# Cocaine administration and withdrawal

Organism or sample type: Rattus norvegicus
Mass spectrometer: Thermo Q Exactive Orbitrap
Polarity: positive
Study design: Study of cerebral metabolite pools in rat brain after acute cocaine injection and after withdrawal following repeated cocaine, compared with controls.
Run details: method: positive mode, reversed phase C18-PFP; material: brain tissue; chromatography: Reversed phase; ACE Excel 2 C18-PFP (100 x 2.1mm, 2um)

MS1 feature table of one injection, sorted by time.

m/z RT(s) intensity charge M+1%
382.0 121 8.0e4 - -
361.5 121 3.9e4 - -
238.2 121 3.4e4 - -
519.9 122 4.8e4 - -
373.2 122 3.4e4 - -
576.8 122 3.0e4 - -
475.0 122 7.7e4 1 25
488.9 122 6.6e4 1 29
380.2 122 6.2e4 - -
184.2 122 5.2e4 - -
740.4 122 5.1e4 - -
714.2 122 3.7e4 - -
381.3 122 3.3e4 - -
96.2 123 1.4e5 - -
473.2 123 1.0e5 1 27
630.6 123 8.3e4 - -
203.1 123 5.5e4 - -
428.1 123 4.1e4 - -
204.2 123 3.8e4 - -
378.9 123 3.4e4 - -
342.0 123 1.0e5 - -
257.1 123 8.0e4 - -
201.1 123 5.7e4 - -
447.1 123 3.8e4 - -
229.0 123 1.2e5 - -
386.1 123 8.3e4 - -
578.3 123 7.9e4 1 41
230.0 123 4.6e4 - -
231.2 123 4.6e4 - -
213.0 123 4.6e4 - -
212.1 124 9.4e4 - -
232.1 124 6.6e4 - -
545.9 124 5.7e4 1 25
233.2 124 5.4e4 - -
665.8 124 4.5e4 - -
409.6 124 4.2e4 - -
381.0 124 4.0e4 - -
303.2 124 3.9e4 - -
228.2 124 3.1e4 - -
254.3 124 3.0e4 - -
210.1 124 8.1e4 - -
666.4 124 7.3e4 - -
351.4 124 4.7e4 1 35
264.0 124 4.4e4 - -
315.2 124 3.8e4 - -
551.0 125 9.8e4 1 30
598.5 125 5.1e4 - -
290.3 125 3.9e4 1 31
429.2 125 3.3e4 - -
261.2 125 7.9e4 - -
293.2 125 5.0e4 - -
457.8 125 4.5e4 - -
329.4 125 4.4e4 - -
746.6 125 3.3e4 - -
692.6 125 3.0e4 - -
657.5 126 7.9e4 - -
591.1 126 4.5e4 - -
95.4 126 4.4e4 - -
368.1 126 1.1e5 1 22
131.2 127 4.7e4 - -
238.1 127 3.1e4 - -
645.7 127 5.2e4 1 27
484.5 127 3.1e4 1 40
357.9 127 1.5e5 - -
625.9 127 1.3e5 - -
295.1 127 5.0e4 - -
163.1 128 8.0e4 - -
357.4 128 4.0e4 - -
393.2 128 4.6e4 1 43
239.2 129 3.8e4 - -
252.3 129 3.7e4 - -
258.6 129 5.0e4 - -
203.2 129 4.4e4 - -
218.1 129 3.7e4 - -
256.1 130 1.2e5 - -
263.9 130 3.5e4 - -
155.1 130 3.1e4 - -
95.7 130 6.2e4 - -
272.2 130 3.3e4 - -
288.2 130 3.2e4 - -
253.2 131 1.3e5 1 18
280.0 131 6.2e4 - -
117.3 131 4.6e4 - -
323.3 131 3.1e4 - -
224.2 131 4.3e4 - -
193.2 131 7.2e4 - -
836.5 131 3.8e4 - -
191.2 131 3.3e4 - -
192.2 132 1.1e5 - -
353.9 132 7.6e4 - -
404.2 132 5.7e4 - -
300.3 132 4.9e4 - -
599.4 132 3.1e4 1 44
413.2 132 1.5e5 - -
403.1 132 3.4e4 - -
96.1 132 1.4e5 - -
397.9 132 6.3e4 - -
335.8 132 5.2e4 - -
321.4 132 5.1e4 - -
335.3 132 4.2e4 - -
427.0 132 3.2e4 - -
281.2 133 9.5e4 - -
869.8 133 6.7e4 1 75
293.8 133 5.1e4 - -
317.9 133 5.0e4 - -
426.7 133 4.8e4 1 38
916.6 133 4.3e4 - -
322.1 133 4.2e4 - -
399.3 133 3.9e4 - -
264.9 133 3.3e4 - -
443.3 133 3.2e4 - -
508.0 133 3.1e4 - -
430.9 133 9.6e4 1 24
320.2 133 4.7e4 - -
666.1 133 3.0e4 - -
471.8 134 8.5e4 1 30
707.2 134 6.8e4 - -
354.3 134 4.5e4 - -
351.1 134 3.1e4 - -
164.1 134 7.4e4 - -
298.1 134 3.8e4 - -
259.3 135 5.9e4 - -
359.4 135 5.2e4 - -
457.3 135 3.8e4 1 23
456.4 135 4.3e4 - -
768.5 135 3.7e4 - -
168.1 136 7.9e4 - -
295.1 136 5.3e4 - -
431.1 136 4.8e4 - -
431.7 136 4.3e4 - -
173.1 136 3.4e4 - -
487.6 136 3.3e4 1 46
646.0 136 3.2e4 - -
441.7 136 3.2e4 - -
696.6 137 1.1e5 1 22
229.2 137 6.9e4 - -
465.2 137 7.7e4 - -
764.9 138 5.5e4 - -
324.3 138 3.6e4 - -
534.1 138 3.3e4 - -
451.1 138 3.4e4 - -
764.4 138 8.3e4 - -
481.7 138 4.9e4 1 41
611.9 139 1.4e5 - -
448.2 139 3.4e4 - -
221.3 139 1.5e5 - -
139.2 139 5.2e4 - -
292.4 139 4.3e4 - -
371.0 139 4.0e4 - -
300.4 140 7.4e4 - -
206.1 140 7.2e4 - -
222.2 140 5.4e4 - -
281.3 140 5.0e4 - -
226.0 141 9.7e4 - -
274.0 141 7.6e4 1 29
194.2 141 7.4e4 - -
105.1 141 3.2e4 - -
306.2 141 1.0e5 - -
249.2 141 6.5e4 - -
176.1 141 4.3e4 - -
137.2 141 4.1e4 - -
295.1 142 6.0e4 - -
172.1 142 3.9e4 - -
469.4 142 4.8e4 - -
925.3 142 3.1e4 - -
216.1 143 7.4e4 - -
241.2 143 6.2e4 - -
181.1 143 9.6e4 - -
95.5 143 7.6e4 - -
144.3 143 7.6e4 - -
195.1 143 6.6e4 - -
610.3 143 5.5e4 - -
147.2 143 4.9e4 - -
231.1 143 3.1e4 - -
440.9 143 1.1e5 - -
813.4 143 6.3e4 1 30
303.2 143 5.8e4 - -
976.5 143 4.9e4 - -
292.3 143 4.7e4 - -
104.2 143 4.3e4 - -
199.1 144 9.5e4 - -
697.3 144 5.7e4 - -
248.1 144 5.5e4 - -
542.7 144 3.4e4 - -
653.8 144 3.1e4 1 54
975.6 144 4.1e4 - -
686.0 145 3.3e4 - -
319.3 145 3.2e4 - -
344.9 145 4.7e4 1 32
148.1 146 4.2e4 - -
262.2 146 1.4e5 1 22
413.1 146 1.2e5 1 24
117.3 146 5.6e4 - -
523.2 146 4.0e4 - -
395.5 146 1.1e5 - -
237.1 146 1.0e5 1 24
526.9 146 9.1e4 - -
375.1 146 8.0e4 - -
305.3 146 3.5e4 - -
160.1 147 1.4e5 - -
626.7 147 9.1e4 - -
283.2 147 5.1e4 - -
161.2 147 4.1e4 - -
813.1 147 7.2e4 - -
976.1 147 5.8e4 1 19
610.9 147 3.7e4 1 48
177.1 147 3.6e4 - -
207.2 148 9.8e4 - -
87.2 148 5.7e4 - -
565.2 148 3.8e4 - -
794.5 148 1.4e5 1 20
813.7 148 1.2e5 1 12
477.2 148 6.8e4 - -
503.1 148 5.6e4 - -
670.6 148 4.0e4 - -
482.5 148 3.9e4 - -
354.1 148 6.1e4 - -
545.4 148 5.6e4 - -
436.6 148 3.8e4 - -
642.9 148 3.5e4 - -
218.1 149 7.3e4 - -
426.0 149 7.2e4 1 29
307.1 149 7.1e4 1 23
578.0 149 3.9e4 - -
761.5 149 1.3e5 - -
457.4 149 9.3e4 - -
659.6 149 5.0e4 - -
312.1 149 4.6e4 - -
577.5 149 3.6e4 - -
329.1 149 3.4e4 - -
461.3 149 3.2e4 - -
440.1 150 9.5e4 - -
458.2 150 4.6e4 1 45
649.7 150 3.9e4 - -
460.2 150 3.2e4 - -
435.9 150 6.4e4 - -
653.2 150 6.0e4 - -
470.2 151 5.1e4 - -
480.9 151 4.6e4 - -
746.3 151 3.9e4 - -
179.2 151 5.4e4 - -
348.2 151 5.3e4 - -
983.6 151 5.3e4 1 27
486.3 151 5.2e4 - -
402.3 152 4.1e4 - -
487.3 152 3.7e4 - -
660.5 152 3.6e4 1 60
96.0 152 1.2e5 - -
295.2 152 4.6e4 - -
305.2 152 3.6e4 - -
284.3 152 3.0e4 - -
414.1 152 1.4e5 - -
361.2 152 1.2e5 - -
363.5 152 1.0e5 - -
365.4 152 7.1e4 - -
362.3 152 5.0e4 - -
449.8 152 4.7e4 - -
280.2 152 4.5e4 - -
254.2 152 4.4e4 - -
436.9 152 4.4e4 - -
259.1 152 3.8e4 - -
229.1 152 3.8e4 - -
279.2 152 3.5e4 - -
479.3 152 3.5e4 - -
639.5 152 3.5e4 1 39
442.2 152 3.2e4 - -
382.1 152 3.2e4 - -
300.0 153 1.3e5 - -
258.0 153 1.2e5 - -
358.0 153 1.1e5 - -
797.6 153 1.0e5 - -
433.1 153 9.4e4 1 29
643.1 153 8.7e4 - -
447.8 153 7.9e4 - -
557.7 153 6.5e4 - -
545.0 153 6.3e4 - -
448.8 153 6.3e4 - -
536.8 153 6.2e4 1 42
286.0 153 6.0e4 - -
445.8 153 5.9e4 - -
432.1 153 4.5e4 - -
662.8 153 4.1e4 1 39
441.2 153 4.1e4 - -
257.0 153 3.8e4 - -
277.2 153 3.6e4 - -
563.9 153 3.6e4 - -
556.5 153 3.4e4 - -
285.2 153 3.4e4 - -
272.1 153 3.1e4 - -
488.1 153 3.1e4 - -
151.2 153 1.4e5 - -
578.1 153 7.9e4 1 54
536.2 153 7.3e4 - -
582.8 153 7.1e4 - -
598.8 153 6.8e4 - -
584.9 153 6.4e4 - -
584.0 153 6.1e4 - -
91.2 153 5.7e4 - -
585.9 153 5.7e4 - -
431.4 153 5.6e4 - -
643.7 153 4.9e4 - -
657.9 153 4.9e4 - -
593.3 153 4.6e4 1 60
457.7 153 4.5e4 - -
586.9 153 4.3e4 - -
465.1 153 4.3e4 - -
582.1 153 4.2e4 - -
774.8 153 4.2e4 - -
366.6 153 3.7e4 - -
455.7 153 3.7e4 - -
379.9 153 3.6e4 - -
733.3 153 3.5e4 - -
580.1 153 3.1e4 - -
711.8 153 3.1e4 - -
315.9 153 1.3e5 1 24
590.0 153 9.8e4 - -
167.1 153 9.5e4 - -
552.5 153 9.1e4 - -
390.1 153 8.8e4 - -
577.1 153 8.4e4 - -
351.2 153 8.2e4 - -
597.4 153 7.9e4 - -
601.7 153 7.1e4 - -
592.0 153 6.3e4 - -
840.5 153 6.3e4 - -
864.2 153 5.9e4 - -
603.0 153 5.6e4 - -
589.1 153 5.6e4 - -
736.3 153 5.6e4 - -
245.1 153 5.3e4 - -
802.4 153 4.6e4 - -
404.3 153 4.4e4 - -
516.6 153 4.2e4 - -
405.2 153 4.0e4 - -
560.1 153 3.7e4 - -
675.9 153 3.2e4 - -
759.7 153 3.2e4 - -
768.4 153 3.0e4 - -
110.2 154 1.2e5 - -
724.1 154 9.1e4 - -
302.0 154 9.0e4 - -
591.0 154 8.3e4 - -
622.7 154 6.0e4 - -
612.0 154 5.5e4 1 32
560.9 154 5.3e4 - -
623.9 154 4.3e4 - -
442.5 154 4.1e4 - -
413.0 154 4.0e4 - -
456.9 154 3.7e4 - -
315.3 154 3.5e4 - -
732.4 154 3.4e4 - -
718.2 154 3.1e4 - -
596.3 154 1.2e5 - -
803.5 154 5.8e4 - -
606.8 154 5.4e4 - -
617.0 154 4.9e4 1 34
393.2 154 4.5e4 - -
692.3 154 4.0e4 - -
615.2 154 3.8e4 - -
630.7 154 3.5e4 - -
319.1 154 3.5e4 - -
698.3 154 3.3e4 - -
287.1 154 3.3e4 - -
635.3 154 3.2e4 - -
423.3 154 3.1e4 - -
535.9 155 7.4e4 - -
445.1 155 4.4e4 - -
217.2 155 1.4e5 - -
778.2 155 7.4e4 1 36
341.4 155 4.9e4 - -
767.8 155 3.6e4 - -
124.2 155 3.1e4 - -
707.7 155 1.2e5 - -
584.3 155 8.2e4 - -
162.1 155 5.7e4 - -
318.2 155 4.6e4 - -
291.3 155 4.1e4 - -
195.1 156 7.6e4 - -
481.1 156 5.2e4 1 41
755.2 156 1.2e5 - -
213.1 156 3.9e4 - -
764.0 157 7.2e4 - -
524.0 157 6.4e4 - -
908.4 157 5.5e4 - -
158.2 157 5.4e4 - -
740.6 157 3.4e4 - -
486.0 157 8.2e4 1 24
558.4 157 4.4e4 - -
415.0 158 8.1e4 - -
414.0 158 6.8e4 - -
607.4 158 6.8e4 - -
558.6 158 4.4e4 - -
956.4 158 4.2e4 - -
413.3 158 3.0e4 - -
311.3 158 7.5e4 - -
209.1 158 4.8e4 - -
911.4 158 3.4e4 - -
312.3 158 3.2e4 - -
295.2 158 1.1e5 1 25
712.0 158 8.1e4 1 34
